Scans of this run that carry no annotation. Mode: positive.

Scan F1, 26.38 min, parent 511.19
minor, below 8%: 327.1464; 475.3823; 369.1782; 493.1372
moderate, 8-33%: 265.0486; 190.9507
major, above 33% of base peak: 285.2638; 211.1269; 229.2236

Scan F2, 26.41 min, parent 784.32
minor, below 8%: 749.3823; 437.1989; 512.2944; 331.1959; 465.2758; 311.3176; 286.2887
moderate, 8-33%: 540.9089
major, above 33% of base peak: 523.3787; 511.2420; 313.2523; 285.2080; 539.2089

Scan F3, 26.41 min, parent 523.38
minor, below 8%: 285.2248; 237.0400; 178.9293; 213.0504; 267.1037
moderate, 8-33%: 151.0948; 221.0980; 192.8986; 165.1415
major, above 33% of base peak: 211.1727; 239.1042

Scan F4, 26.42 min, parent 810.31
minor, below 8%: 793.4305; 337.2224; 775.4050; 791.3433; 465.1393; 563.2217; 339.3167; 312.2708; 566.5498; 512.3033; 564.4191
moderate, 8-33%: 511.2095; 285.2321; 548.4062; 565.3870; 567.4182; 535.2741; 773.3242; 540.2776; 538.2606; 314.3486; 309.2438
major, above 33% of base peak: 539.2849; 313.2670; 537.1691; 311.2538; 549.4413; 547.4297

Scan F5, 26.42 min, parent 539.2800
minor, below 8%: 237.2582; 238.2405; 311.3322; 208.9792; 258.2479; 503.1716; 240.1505; 521.2432; 220.1536; 397.0638; 151.0799
moderate, 8-33%: 190.9935; 264.9859; 355.0923; 312.3350; 314.2947
major, above 33% of base peak: 313.2503; 239.0893; 257.2451

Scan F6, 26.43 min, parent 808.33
minor, below 8%: 465.2963; 789.5737; 564.6686; 463.2209; 582.2467; 331.0814; 437.2147; 545.4547; 790.5118
moderate, 8-33%: 511.3314; 565.4791; 285.2826; 535.2344; 773.3889; 309.2134; 563.2823; 337.2842; 791.4045
major, above 33% of base peak: 547.3840; 313.2587; 539.2255; 537.2680; 311.2584

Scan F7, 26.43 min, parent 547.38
minor, below 8%: 160.8847; 301.1836; 221.1885; 273.1053; 490.8818; 318.2355; 293.3328; 289.3113; 215.1870; 177.1042; 375.3544; 148.9915; 315.3594; 163.0491
moderate, 8-33%: 311.2861; 217.0491; 235.1986; 455.4683; 319.3516; 237.2029; 291.3023; 245.2947; 335.3331; 239.2432; 307.2767
major, above 33% of base peak: 313.3779; 285.2017; 473.4818

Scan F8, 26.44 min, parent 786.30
minor, below 8%: 437.2147; 749.4798; 331.1782; 438.2143; 465.2092; 315.3362
moderate, 8-33%: 286.2282; 541.2925; 513.2084; 525.5496; 541.9254; 750.3705
major, above 33% of base peak: 523.4831; 313.2418; 524.4432; 511.2768; 285.2091; 540.3978; 512.2487; 539.2296; 314.2933

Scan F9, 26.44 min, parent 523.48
minor, below 8%: 221.1670; 150.9759; 166.1978; 222.2559; 269.1804; 178.9708; 257.0796
moderate, 8-33%: 239.9999; 193.1151; 297.2933; 212.1085
major, above 33% of base peak: 211.0929; 239.0370

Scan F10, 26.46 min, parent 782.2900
minor, below 8%: 747.4214; 437.1504; 463.2433
moderate, 8-33%: 537.2073; 539.2795; 765.4576
major, above 33% of base peak: 511.2184; 285.2112; 521.4031; 311.2226

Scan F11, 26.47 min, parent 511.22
minor, below 8%: 369.2404; 493.1330; 193.1102; 208.9166
moderate, 8-33%: 264.8487; 190.9858; 327.2602
major, above 33% of base peak: 285.2607; 211.1405; 229.2434

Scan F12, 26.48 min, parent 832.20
minor, below 8%: 485.2960; 331.1890; 311.2751; 285.1760; 606.2874; 569.4499; 779.4141; 561.2809; 761.3491; 465.2708; 351.3691; 795.3973; 538.2839
moderate, 8-33%: 559.2474; 259.1572; 333.2897; 587.4384; 814.6271; 813.3572; 797.4265; 241.2219; 511.3306; 537.2606
major, above 33% of base peak: 815.3766; 589.3885; 313.2551; 539.2788; 571.4031

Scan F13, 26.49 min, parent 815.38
minor, below 8%: 588.4183; 333.1778; 241.1883; 485.3327; 743.3358; 577.2444; 761.4416; 613.6662; 561.0762; 796.4281; 679.6224; 351.0413
moderate, 8-33%: 259.1042; 797.4505; 539.1456; 313.3265; 571.4144; 559.2886
major, above 33% of base peak: 589.5274

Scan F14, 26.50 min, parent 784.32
minor, below 8%: 541.1076; 749.4734; 437.1349; 538.3953; 311.1694; 540.3547; 286.1977; 521.4698; 465.1446; 331.1549; 766.3431; 748.6808; 537.1335
moderate, 8-33%: 512.2412
major, above 33% of base peak: 523.3375; 511.2693; 313.1992; 285.2128; 539.2300

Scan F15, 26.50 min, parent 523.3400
minor, below 8%: 237.1972; 286.3195; 193.0498; 151.0167; 165.2070; 219.1183; 153.8943; 213.1739
moderate, 8-33%: 221.1450; 285.3224; 179.0218
major, above 33% of base peak: 211.2230; 239.0900

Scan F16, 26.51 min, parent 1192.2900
moderate, 8-33%: 1165.5431; 1101.0500; 853.2512; 1155.1958; 1159.2002; 1144.4739; 1030.3281; 1075.9843; 1172.3628; 1110.7579; 870.6207; 525.2999; 1079.1628; 1147.1311; 809.7460; 1145.4336; 1114.1348; 1161.3359; 1077.6727; 868.2245
major, above 33% of base peak: 1174.5808; 527.2925; 1173.7505; 526.4927; 1175.6760; 633.2572; 1173.0200; 1127.4338

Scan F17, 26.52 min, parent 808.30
minor, below 8%: 545.4546; 788.9660; 564.4854; 790.2266; 789.5731; 331.2932; 771.3139; 465.2413; 463.2246; 772.6412; 261.1815; 561.3134; 437.2039; 582.3078
moderate, 8-33%: 511.3253; 285.2786; 535.3198; 565.5086; 563.2163; 773.4990; 309.2615; 337.2308; 791.2966
major, above 33% of base peak: 547.4083; 313.2282; 539.2962; 537.1997; 311.2105

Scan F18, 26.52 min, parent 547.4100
minor, below 8%: 161.0872; 215.1272; 211.1415; 317.3329; 357.3575; 148.9998
moderate, 8-33%: 311.1703; 237.2930; 217.1666; 455.3436; 291.2821; 245.1458; 261.0418; 159.1450; 189.1755; 307.3053; 175.0883; 293.3398; 491.0574; 437.4662; 335.2272; 239.1025
major, above 33% of base peak: 313.2616; 473.4859; 285.2647; 319.1168; 235.1789; 263.1417

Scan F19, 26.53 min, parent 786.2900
minor, below 8%: 750.4118; 437.1757; 749.4406; 438.1841; 331.1430; 465.1954; 315.3373; 751.3109; 514.2251; 466.4041; 287.2336
moderate, 8-33%: 286.2167; 541.1694; 513.2344; 525.4421; 542.1589
major, above 33% of base peak: 524.4290; 523.4292; 313.2919; 511.2446; 285.1978; 512.2261; 539.2582; 540.2618; 314.2900

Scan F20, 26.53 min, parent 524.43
minor, below 8%: 150.9318; 164.9961; 221.2731; 270.3345; 166.2089; 298.2101; 287.2317; 297.3149
moderate, 8-33%: 240.1972; 193.1526; 212.1161
major, above 33% of base peak: 211.1079; 239.2219

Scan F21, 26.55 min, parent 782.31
minor, below 8%: 747.3376; 437.1930
moderate, 8-33%: 537.1732; 539.3059; 765.2746
major, above 33% of base peak: 511.2152; 285.1926; 521.4232; 311.2195

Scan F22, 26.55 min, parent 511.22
minor, below 8%: 493.2260; 193.1994; 475.2951; 209.0929
moderate, 8-33%: 327.3061; 264.9579; 190.9765
major, above 33% of base peak: 285.2025; 211.1236; 229.2654

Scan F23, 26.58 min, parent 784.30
minor, below 8%: 540.4449; 521.4088; 513.2037; 537.2275; 437.1592; 541.2449; 766.2747; 465.2933; 331.2455; 748.4269
moderate, 8-33%: 512.2400; 522.6086; 311.2829; 286.2872; 538.3196; 749.3737
major, above 33% of base peak: 523.4587; 511.2588; 313.2970; 285.2212; 539.2643

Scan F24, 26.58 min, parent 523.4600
minor, below 8%: 173.1464; 219.2699; 165.1259; 312.9901; 212.2175; 295.1330
moderate, 8-33%: 237.1447; 238.2697; 286.2720; 448.4540; 220.8138
major, above 33% of base peak: 211.1684; 239.2288

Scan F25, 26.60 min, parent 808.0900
minor, below 8%: 561.2377; 788.6021; 790.3390; 772.5137; 465.2862; 562.3734; 261.2255; 331.2277
moderate, 8-33%: 545.3845; 309.2714; 789.3846; 773.4022; 546.6047; 565.4958; 337.2467; 564.4283; 791.2589; 771.3991; 335.2935
major, above 33% of base peak: 547.4608; 313.2335; 539.2717; 537.1962; 511.2397; 285.1992; 563.3382; 311.3040; 535.2226

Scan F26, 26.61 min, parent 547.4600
moderate, 8-33%: 490.4533; 263.2476; 291.1879; 219.1532; 318.1468; 261.2765; 511.5141; 528.3305; 162.9971; 529.3629; 454.5536; 239.2510; 249.0414; 317.3183; 471.3427; 251.1711; 191.0757; 312.1798
major, above 33% of base peak: 313.2790; 285.1845; 473.5030; 217.1973; 244.9871; 472.5052; 311.1877; 319.3416; 237.2753; 455.4345

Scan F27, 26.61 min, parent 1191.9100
moderate, 8-33%: 526.3423; 1073.7146; 1160.2537; 1130.2612; 1132.9036; 1102.2723; 1115.2655; 1009.9590; 1147.2078; 1105.3501; 1149.1039; 1170.2651; 1155.6083; 486.2422; 1159.4987; 453.4623; 1087.3987; 1022.4507; 641.1609; 903.8708; 889.6683
major, above 33% of base peak: 1173.4146; 527.3020; 1174.8743; 1150.2743; 1172.4401; 1156.7634; 633.1663

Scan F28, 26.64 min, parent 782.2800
minor, below 8%: 747.3510; 437.1782; 538.8546; 329.0773
moderate, 8-33%: 537.2226; 765.3254; 539.4636
major, above 33% of base peak: 511.2176; 285.1791; 521.4422; 311.2157

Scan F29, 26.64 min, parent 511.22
minor, below 8%: 475.1653; 493.3027; 208.7796
moderate, 8-33%: 190.9789; 265.0255; 327.2139
major, above 33% of base peak: 285.2427; 229.1999; 211.1203

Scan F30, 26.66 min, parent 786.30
minor, below 8%: 437.1971; 522.5739; 749.2571; 312.2872; 514.2546; 311.2509; 438.1859; 331.0839; 521.4712; 767.3066; 465.1768; 287.2308; 466.1670
moderate, 8-33%: 286.2288; 513.2318; 541.2473; 542.0385; 750.3787; 525.5122
major, above 33% of base peak: 524.4575; 523.4447; 313.2321; 511.2220; 285.2219; 539.2078; 512.1857; 540.3121; 314.3612

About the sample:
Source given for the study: Uncultured marine microbial community
Acquired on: LTQ
Study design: Intact polar lipids were extracted from marine particulate organic matter collected in the water column of a Pacific Ocean trench region. Runs are labelled by sampling depth and ionization mode.
Run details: extract: intact polar lipids; setting: water column depth 140 m; method: positive ionization, LTQ; material: marine particulate organic matter
Study: Intact Polar Lipids from Marine Particulate Org Surface
MassIVE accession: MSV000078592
